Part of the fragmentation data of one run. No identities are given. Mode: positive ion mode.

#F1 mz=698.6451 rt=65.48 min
mz,intensity
298.3675,451
311.3656,137
413.4181,492
414.5091,152
440.4844,221
441.5098,638
578.4424,117
606.7117,118
613.9876,133
624.4119,115
636.5854,101
679.6486,193
680.5787,999
681.4180,300

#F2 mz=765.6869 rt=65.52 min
mz,intensity
146.9817,494
184.0727,311
185.0763,78
186.0770,74
327.1739,239
345.1847,109
347.1963,43
619.5991,136
641.5842,78
667.4700,999

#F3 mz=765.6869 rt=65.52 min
mz,intensity
280.2007,99
287.2899,87
481.4983,137
482.5753,136
513.1937,125
551.4417,85
619.8267,999
620.7465,257
622.4579,97
641.7053,733
643.5516,225
667.5895,429
708.2087,67
747.9745,254

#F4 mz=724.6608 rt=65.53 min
mz,intensity
266.3240,56
339.4139,44
361.3215,214
364.2617,999
468.5400,63
626.5266,54
666.5421,120
667.3125,43
681.5684,310
682.5647,63
689.9053,45
706.5621,343
707.5911,130
715.6296,48

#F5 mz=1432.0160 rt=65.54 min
mz,intensity
552.5171,388
575.6189,519
723.7725,563
812.7834,425
826.5236,647
857.5804,786
897.6106,395
962.5426,999
1108.7905,443
1142.8998,491
1313.3563,487
1375.5530,426
1397.2146,446
1413.2308,883

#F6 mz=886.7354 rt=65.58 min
mz,intensity
184.0762,999
242.1988,148
607.3416,161
616.3817,168
617.8718,154
637.6194,180
644.7503,258
701.3468,166
746.0472,153
826.1736,243
827.6699,384
843.6995,389
868.2518,239
868.9093,220

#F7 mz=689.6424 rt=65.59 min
mz,intensity
149.1578,46
247.2001,186
265.2338,999
321.2999,216
333.3412,168
350.3271,46
351.3712,236
407.4521,66
615.7398,197
633.7325,101
670.7092,43

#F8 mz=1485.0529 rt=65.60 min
mz,intensity
601.3237,365
777.5505,135
858.6803,868
879.3944,470
948.9371,178
979.5930,139
1093.0381,386
1144.2473,137
1145.1458,318
1382.3184,999
1422.5009,445
1429.3413,119
1461.3998,267
1466.3895,292

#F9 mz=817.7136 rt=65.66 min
mz,intensity
184.0987,999
185.1991,137
477.2854,178
487.4323,113
507.4980,118
535.5856,263
549.5371,99
552.6202,110
565.2791,276
635.1328,271
671.6219,163
693.7003,108
799.5458,278
800.2540,110

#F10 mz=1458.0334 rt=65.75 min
mz,intensity
592.7164,221
602.6360,999
605.6567,483
839.7571,435
853.4692,260
854.5804,781
856.5602,254
879.8047,323
880.4213,559
882.8181,310
1135.1659,345
1375.0099,523
1405.0071,487
1439.4541,269

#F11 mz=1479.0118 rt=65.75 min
mz,intensity
95.0857,50
109.1013,44
256.9583,110
265.2521,73
274.9690,999
275.9723,41
601.5187,259
602.5219,208
603.5341,264
604.5376,209

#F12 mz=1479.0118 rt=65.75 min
mz,intensity
601.6072,298
602.5972,156
603.5975,324
604.6113,110
857.5508,50
875.5635,940
876.5601,436
877.5507,999
878.5331,357

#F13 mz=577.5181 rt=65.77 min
mz,intensity
135.0342,57
151.1727,82
165.1170,74
237.2324,76
238.2337,45
239.1885,351
247.2506,184
265.2026,999
266.2670,148
313.3138,134
321.2099,257
322.2534,51
503.5726,120

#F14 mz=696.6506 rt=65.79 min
mz,intensity
375.3463,23
402.4302,20
442.5032,25
597.0077,20
598.4155,34
636.5867,59
650.3614,67
652.6064,19
654.4639,22
676.0085,23
677.8450,35
685.9082,39
687.3143,18
696.6428,999

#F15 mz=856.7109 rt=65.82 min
mz,intensity
184.0660,999
185.0572,366
186.0770,124
513.7190,69
575.6041,44
601.6216,94
715.7606,639
799.3845,49
838.8169,86

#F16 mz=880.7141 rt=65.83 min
mz,intensity
183.9891,999
185.0488,155
697.6372,101
739.7965,219
757.9978,46
820.5938,40
821.6852,478
837.7479,91
862.7885,99

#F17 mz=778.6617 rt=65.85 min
mz,intensity
183.9883,999
184.9806,308
185.9461,93
387.3101,42
392.3998,85
654.6439,147
743.6658,47
760.7310,85

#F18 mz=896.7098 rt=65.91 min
mz,intensity
183.9930,317
512.6844,206
601.7189,175
607.4075,194
615.7709,342
622.9976,186
641.6232,413
757.5624,235
766.5592,194
783.8376,186
786.6415,228
799.7028,179
853.6017,999
879.8971,375

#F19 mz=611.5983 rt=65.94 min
mz,intensity
215.1490,149
259.2644,270
305.1758,715
429.3820,361
483.6608,463
545.4717,405
576.3083,302
593.6754,999
594.7906,628

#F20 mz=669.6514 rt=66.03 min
mz,intensity
283.2737,131
284.3204,223
312.2896,195
313.3513,98
373.3769,48
515.3827,56
609.6126,100
611.2766,48
613.4796,80
624.6103,46
625.5812,101
651.6804,999
652.4924,308
653.4441,98

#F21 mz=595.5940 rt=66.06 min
mz,intensity
141.1063,421
169.1507,441
184.1617,348
198.2107,385
211.2416,357
225.1977,325
281.3352,552
282.2403,709
283.3163,292
297.2698,600
298.3155,366
320.3705,996
338.4070,999
339.3059,530

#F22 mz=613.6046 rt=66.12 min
mz,intensity
263.1956,80
337.2285,84
339.2597,135
355.0854,116
356.1733,89
357.0231,306
358.1898,239
472.9157,79
483.6652,76
555.3592,111
585.6202,94
595.7499,999
596.4351,281
604.5488,141

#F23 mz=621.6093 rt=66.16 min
mz,intensity
226.1688,373
281.2555,416
282.2717,652
283.2990,256
290.2426,261
346.3795,400
347.3807,506
364.3535,940
365.4172,999
374.4395,278
392.3207,292
393.4578,531
565.3008,304
603.5146,352

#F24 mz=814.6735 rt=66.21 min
mz,intensity
184.0071,999
184.9798,178
299.1075,68
477.1111,57
531.1331,142
550.3678,211
558.8438,89
574.5931,110
620.7960,146
631.7506,82
662.7285,64
698.6121,123
754.8445,83
796.9207,219

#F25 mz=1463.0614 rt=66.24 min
mz,intensity
601.6179,416
731.9594,273
853.5646,297
859.4580,587
861.5840,633
862.6061,698
864.6642,481
874.5723,324
875.5632,999
876.6091,571
889.4949,286
900.8705,309
1118.5765,339
1444.4410,359

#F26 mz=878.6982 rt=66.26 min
mz,intensity
184.0242,999
603.4973,55
604.5509,70
737.6663,62
818.7870,59
819.6875,369
835.6266,141

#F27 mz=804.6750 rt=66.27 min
mz,intensity
183.9610,999
185.0931,226
186.1053,84

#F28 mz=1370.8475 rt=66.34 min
mz,intensity
441.3804,487
587.7921,486
810.6219,999
943.7958,469
1168.9567,697
1196.0010,791
1198.9971,752
1284.3538,698
1311.4982,733
1312.4628,574
1313.3480,694
1328.8425,489
1354.6790,915
1355.3510,462

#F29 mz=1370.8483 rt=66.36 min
mz,intensity
707.4678,149
739.3773,148
809.7443,309
825.5168,280
1085.8199,190
1098.7727,162
1153.4025,137
1190.8846,129
1283.7278,398
1290.2112,214
1307.9639,274
1317.3091,132
1353.0481,999
1357.4377,248

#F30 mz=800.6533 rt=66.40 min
mz,intensity
166.1090,75
183.9819,999
318.1999,56
347.1013,73
519.6642,62
550.0292,110
602.5770,164
649.1892,91
741.6677,382
757.5857,96
764.1139,95
769.8110,106
782.7585,49
784.0229,73

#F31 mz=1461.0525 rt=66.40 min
mz,intensity
800.9471,365
833.4456,374
860.5428,497
876.4327,219
968.9932,177
1041.9688,187
1152.8320,381
1389.5018,416
1426.0814,204
1429.9275,182
1431.0911,225
1442.1737,999
1443.4153,180
1444.4894,166

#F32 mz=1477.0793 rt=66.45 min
mz,intensity
256.9571,104
274.9688,999
430.9224,54
453.4505,50
524.7453,53
601.5153,330
602.5220,307
627.7232,55
768.4045,50
801.2324,50
1262.4583,81
1263.0062,146
1297.9636,184
1369.3053,57

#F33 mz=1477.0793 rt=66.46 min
mz,intensity
599.4717,60
601.6539,423
602.5420,309
603.4911,56
857.5857,78
873.6014,163
874.7052,212
875.5802,999
876.5537,845
877.4706,213
878.5875,92

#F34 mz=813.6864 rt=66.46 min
mz,intensity
183.9885,999
208.0374,56
467.3668,85
468.4456,113
474.3224,71
475.4733,166
606.6709,78
651.7123,40
726.6575,60
754.5819,108
795.7556,318
796.7747,61

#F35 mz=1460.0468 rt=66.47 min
mz,intensity
603.7498,630
833.4824,359
856.7279,222
857.6445,236
871.4340,999
873.6763,230
880.5206,238
885.7294,510
892.5619,360
897.7538,344
898.7524,756
1026.9095,274
1115.0897,239
1416.0034,297

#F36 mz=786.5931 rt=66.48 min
mz,intensity
184.0289,999
392.2874,127
395.6560,101
420.4746,45
448.4281,70
498.9818,47
503.2738,63
640.6937,88
727.8159,127
768.7372,142
769.8010,71

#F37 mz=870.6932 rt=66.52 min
mz,intensity
184.0051,999
729.7802,48

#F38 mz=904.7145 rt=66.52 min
mz,intensity
184.0313,848
592.4767,51
622.2994,77
633.7697,83
647.5765,46
781.5969,111
809.7245,50
817.0406,56
844.9525,249
845.7562,999
846.8846,143
861.7484,100
885.9915,71
886.9150,74

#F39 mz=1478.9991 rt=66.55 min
mz,intensity
95.0855,66
135.1169,42
256.9586,98
265.2519,88
274.9689,999
275.9719,44
603.5339,461
604.5371,385

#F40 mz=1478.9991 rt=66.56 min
mz,intensity
603.5895,335
604.5832,131
859.5740,44
876.7070,110
877.5780,999
878.5416,449
879.5291,66

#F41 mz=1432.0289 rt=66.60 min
mz,intensity
577.7014,358
578.6310,378
580.7167,325
852.6028,402
853.6423,999
854.6896,682
855.5297,216
881.8296,108
938.6735,130
1156.8843,141
1225.9948,126
1304.0712,114
1386.4882,117
1414.2748,624

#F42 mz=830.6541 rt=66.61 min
mz,intensity
183.9945,999
185.0057,226
186.0116,46
689.7679,984

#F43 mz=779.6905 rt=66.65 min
mz,intensity
93.8875,47
146.9817,256
173.1827,46
184.0728,999
185.0764,256
186.0765,203
187.1011,51
197.8596,51
223.0689,42
527.0861,53
570.4491,43
597.4852,71
656.6288,97
775.4999,54

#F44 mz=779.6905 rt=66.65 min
mz,intensity
184.0455,148
322.1920,135
389.4314,188
392.3031,614
597.6769,134
634.6921,141
656.7771,224
682.6088,330
692.6075,140
698.6555,151
721.5487,999
737.7050,264
752.7765,149
762.8544,633

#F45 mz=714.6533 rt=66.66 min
mz,intensity
440.3663,250
441.5071,673
468.4351,204
469.4479,598
497.5058,310
525.6012,334
552.5125,375
553.6357,775
622.7172,263
639.7365,181
655.7469,292
695.7736,294
696.6913,999
697.6270,252

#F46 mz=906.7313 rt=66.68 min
mz,intensity
183.9615,999
623.6846,276
625.4672,745
632.7416,347
660.7426,327
725.1259,292
783.4797,345
847.2471,351
847.9139,459
848.7501,436
861.8169,273
864.6339,279
870.7671,302
890.1176,441

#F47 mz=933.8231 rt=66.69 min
mz,intensity
184.0729,999
185.0763,164
186.0775,59

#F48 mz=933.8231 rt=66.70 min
mz,intensity
291.1573,279
313.1684,303
603.5275,698
611.7476,235
649.6495,659
651.6420,999
653.4791,251
660.9765,246
763.8347,335
809.8396,275
873.4889,640
874.6613,551
915.7782,591
924.8113,247

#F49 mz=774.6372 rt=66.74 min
mz,intensity
184.0241,999
520.6869,46
578.3753,51
591.6062,40
731.6731,179
747.1128,67

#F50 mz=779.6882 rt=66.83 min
mz,intensity
184.0996,999
185.1033,378
186.1495,176
335.3291,194
537.5775,73
541.6102,172
543.6830,459
616.9070,106
669.5573,159
681.7609,253
743.7847,491
761.8727,157
762.7155,304
763.5747,103

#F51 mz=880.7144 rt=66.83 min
mz,intensity
184.0114,999
821.7994,100

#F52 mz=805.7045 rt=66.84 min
mz,intensity
184.1019,540
186.0949,333
529.7107,345
550.6653,465
634.5645,458
635.7498,440
682.7327,728
683.5315,401
747.5903,999
748.6904,621
763.4906,427
771.7408,377
788.8721,877
789.6621,559

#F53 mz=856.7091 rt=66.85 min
mz,intensity
184.0403,999
184.9436,415
503.4529,46
588.5510,46
640.7753,66
661.6561,87
715.7583,304
769.7426,123
796.6056,92
798.7968,47
834.5819,88
838.0319,57
839.2518,132
840.0128,88

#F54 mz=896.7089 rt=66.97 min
mz,intensity
184.0194,800
293.1656,278
306.1052,307
353.3629,267
492.4974,903
614.4244,999
615.6851,346
616.4889,412
633.2448,437
638.8083,284
836.8049,276
837.5465,652
852.1178,413
877.9764,544

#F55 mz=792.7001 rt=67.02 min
mz,intensity
491.4729,142
492.4419,347
493.5258,455
494.5004,364
495.5096,245
520.6016,128
521.5248,147
575.6533,154
602.6127,447
603.6508,705
733.6617,111
757.7479,125
774.8036,96
775.7452,999

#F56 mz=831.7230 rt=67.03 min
mz,intensity
184.0157,503
185.0343,72
186.0301,41
562.3525,45
576.4722,50
578.7500,45
647.5988,89
689.8517,55
690.6560,144
691.6918,999
773.5060,100
814.7604,125

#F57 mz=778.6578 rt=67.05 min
mz,intensity
184.0632,999
184.9779,397
186.1005,117
387.3349,85
389.4730,109
392.3922,117
593.7234,54
654.7487,646
719.6245,55
720.7433,43
735.6315,78
760.7698,232
761.6693,73

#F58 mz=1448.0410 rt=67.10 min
mz,intensity
574.6281,360
788.8704,313
801.2800,262
847.4915,729
848.4866,611
849.6866,446
850.5858,379
875.6135,999
1024.6407,261
1189.2656,531
1388.7421,290
1390.7048,289
1431.3395,261
1441.3264,322

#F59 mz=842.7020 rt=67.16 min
mz,intensity
184.0416,999
464.5239,46
578.5665,51
585.8647,61
758.9696,41
783.0714,70
822.0339,53
824.8401,107

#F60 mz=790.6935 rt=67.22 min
mz,intensity
95.0856,83
109.1013,42
135.1171,46
184.0730,999
185.0762,43
491.4091,178
493.4260,159
495.4400,49
519.4425,51
573.4863,45
601.5192,83

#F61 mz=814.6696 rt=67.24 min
mz,intensity
183.9925,999
392.3393,103
393.3014,70
452.2104,47
476.4136,78
477.4424,101
797.7498,363

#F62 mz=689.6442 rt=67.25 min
mz,intensity
239.1871,103
265.2643,62
321.2522,41
349.3591,124
359.4318,169
377.3678,999
405.4855,83
415.4091,46
433.4496,411
597.7027,54
615.6705,123
671.6686,115

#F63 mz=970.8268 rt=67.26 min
mz,intensity
367.2847,163
574.5773,175
671.3090,188
690.4985,208
714.4985,218
787.8157,269
910.5634,999
911.3020,373
923.7712,151
936.0542,167
942.5031,208
952.1678,851
952.9673,695
954.0980,147

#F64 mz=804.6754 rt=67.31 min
mz,intensity
183.9964,999
185.0014,221
186.0886,50
520.5525,44
550.5248,54

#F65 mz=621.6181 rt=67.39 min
mz,intensity
155.0951,467
169.1173,427
183.1494,336
197.1829,412
211.2552,405
225.1882,709
239.2058,430
253.2193,484
281.2346,901
297.2362,485
309.2456,999
347.3007,627
365.3394,870
381.4688,386

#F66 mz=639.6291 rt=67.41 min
mz,intensity
283.1859,917
361.1095,503
423.4347,417
440.5077,428
466.5250,999
513.4683,458
541.6648,758
621.6768,889

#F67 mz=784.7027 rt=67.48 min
mz,intensity
501.5403,67
517.5461,26
530.5786,23
532.4468,41
576.5430,22
612.5270,65
626.5782,60
627.3834,42
724.7875,34
731.7039,34
738.9581,33
766.7881,134
781.5143,27
784.7046,999

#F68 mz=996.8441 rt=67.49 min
mz,intensity
313.2635,428
425.3677,226
535.6335,231
537.5490,999
553.6379,127
555.5454,570
563.6967,100
581.6501,98
737.6619,99
936.5798,134
962.0310,144
978.0260,104
979.1406,219
996.8491,401

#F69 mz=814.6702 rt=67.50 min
mz,intensity
184.0403,999
312.3577,305
408.4720,280
451.8072,219
503.2089,283
531.3252,206
557.3889,287
597.4184,284
628.9374,283
755.6320,392
768.9252,587
773.2516,445
782.0455,388
796.4672,710

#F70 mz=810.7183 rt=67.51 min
mz,intensity
109.1030,44
125.0010,48
142.1818,40
146.9819,242
180.0865,41
184.0730,999
207.9969,99
264.2693,142
603.5303,50
627.5269,87
751.5644,60

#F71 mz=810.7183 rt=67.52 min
mz,intensity
247.2597,160
264.2804,527
378.4349,192
471.4221,115
531.0587,249
537.5479,167
555.8141,116
624.4592,113
626.5859,472
630.8910,690
632.5334,154
648.6678,359
751.5988,999
788.2142,143

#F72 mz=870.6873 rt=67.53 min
mz,intensity
184.1070,999
461.2744,121
462.1998,433
488.2911,105
543.7421,91
544.7557,55
558.4558,172
571.9240,67
587.9196,86
588.7554,130
746.7820,271
810.3214,59
811.7822,60
853.8341,58

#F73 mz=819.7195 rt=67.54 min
mz,intensity
184.0233,470
520.5178,165
522.5779,165
547.6471,160
563.5998,230
602.6339,155
634.7169,416
673.7354,316
674.7653,179
695.8085,395
721.7566,325
760.6978,187
801.9526,303
802.8589,999

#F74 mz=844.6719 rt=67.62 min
mz,intensity
184.0642,999
185.0848,75
460.2610,45
461.1649,57
462.3361,145
464.4201,61
587.7100,50
588.5458,69
720.7577,45
784.7769,70
785.6866,241
825.9052,70
826.7109,62
827.8414,144

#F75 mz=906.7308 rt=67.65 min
mz,intensity
183.9426,999
592.4595,92
723.8499,90
765.8160,61
846.6171,97
847.7185,357
863.7452,98
888.9644,51

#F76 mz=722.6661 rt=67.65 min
mz,intensity
184.0730,999
185.0766,263
186.0773,123

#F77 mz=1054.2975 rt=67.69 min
mz,intensity
267.0541,85
281.0312,417
282.0062,178
341.0272,97
342.1037,90
355.0484,999
356.0750,477
415.0595,80
429.1284,305
430.1784,238
503.1450,246
504.1085,283
1036.9388,162
1038.0878,275

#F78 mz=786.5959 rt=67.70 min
mz,intensity
184.0363,999
364.3130,75
448.4122,90
474.5368,76
503.3416,122
506.4423,60
522.6155,151
620.7625,94
632.4145,70
656.9222,68
686.9677,58
702.3395,64
727.5350,131
768.6462,114

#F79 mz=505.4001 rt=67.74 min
mz,intensity
135.1544,271
149.0723,201
169.1980,484
253.0894,999
283.3213,543
291.1042,266
293.3474,243
297.3343,229
297.9406,342
311.1856,412
325.3599,243
375.3608,294
411.4954,247
469.9050,390

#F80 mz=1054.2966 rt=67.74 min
mz,intensity
102.8698,360
110.1233,347
231.9122,407
272.7218,414
288.3214,323
293.0178,396
304.0103,387
386.2794,341
390.0350,999
502.9199,451
522.5395,431
606.9147,476
667.9722,395
967.7521,465

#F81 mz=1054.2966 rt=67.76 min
mz,intensity
266.9819,174
281.0353,463
324.9673,114
341.0887,220
355.0883,999
415.0394,92
429.1167,402
503.1991,866
577.1592,128
605.7349,126
994.0619,177
1018.9176,107
1036.1014,502
1037.2653,384

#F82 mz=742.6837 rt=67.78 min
mz,intensity
95.0857,43
146.9815,66
184.0731,999
467.4079,63
468.4127,167
469.4160,182
495.4419,46
496.4440,157
497.4471,215
524.4744,101
525.4777,126
537.5239,96
553.5082,70
683.4975,307

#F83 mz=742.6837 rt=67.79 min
mz,intensity
313.3544,43
319.2049,55
389.3625,61
405.4583,132
459.4386,51
524.7020,41
618.7815,51
643.8717,44
682.6481,56
683.5382,999
684.2450,48
685.9443,53
723.7963,410
724.6917,364

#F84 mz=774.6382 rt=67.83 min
mz,intensity
184.1332,999
380.1726,114
493.2959,55
545.4180,60
563.7711,116
647.8188,105
736.5199,291
744.9489,92
756.7729,350
758.8671,110

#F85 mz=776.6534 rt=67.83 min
mz,intensity
183.9679,999
249.2210,109
463.5329,124
492.5468,69
494.5457,101
522.3691,90
530.7853,124
548.4448,69
576.5403,104
585.5201,76
603.6133,113
604.6958,187
732.7749,141
758.9956,148

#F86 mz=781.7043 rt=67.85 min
mz,intensity
375.2763,180
425.4389,170
451.2683,151
489.3621,149
503.5381,214
598.8834,375
599.8185,742
637.7903,418
669.8677,185
683.8335,230
722.8862,999
723.6456,248
738.7860,223
745.9753,221

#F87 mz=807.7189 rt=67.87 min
mz,intensity
184.2205,67
311.3374,45
384.4584,37
468.4159,64
482.3788,66
525.4446,37
546.6731,78
683.6505,56
692.5751,61
705.1705,40
748.6447,211
749.7394,102
790.7036,37
807.7126,999

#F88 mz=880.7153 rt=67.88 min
mz,intensity
184.0314,999
283.2574,49
739.8390,98
819.8141,51
820.7974,360
821.7012,684
837.7476,192

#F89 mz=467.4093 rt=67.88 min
mz,intensity
109.0940,190
123.0288,146
125.1331,41
137.0200,230
151.1622,46
155.0912,766
165.2059,77
183.1651,242
211.2030,325
221.2595,121
239.1871,999

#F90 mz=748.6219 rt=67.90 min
mz,intensity
183.9666,999
184.9923,85
490.4870,110
491.4053,146
518.5609,70
519.4311,78
547.5869,56
574.6680,44
575.5573,173

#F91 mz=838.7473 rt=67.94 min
mz,intensity
95.0857,47
97.1016,43
111.1174,46
120.9668,42
146.9818,653
184.0730,999
185.0770,44
207.9974,64
297.0073,45
633.6218,55
654.6191,69
655.6189,444
773.5456,129
779.5910,65

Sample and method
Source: Homo sapiens
Acquired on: LTQ Orbitrap Velos
Preparation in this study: MPLEx chloroform/methanol extraction of cell monolayers; lipid (organic) phase analysed by LC-MS/MS on an LTQ Orbitrap Velos, positive mode, C18 (HSST3) column.
Sample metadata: time: 24 h; strain: Calu-3; treatment: mock infection; material: cultured lung cells, lipid extract; method: lipidomics LC-MS/MS, positive mode, C18 column, LTQ Orbitrap Velos; extract: MPLEx chloroform/methanol, organic phase (lipids)
Dataset: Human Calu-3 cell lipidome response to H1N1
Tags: omics, lipidomics, H7N9
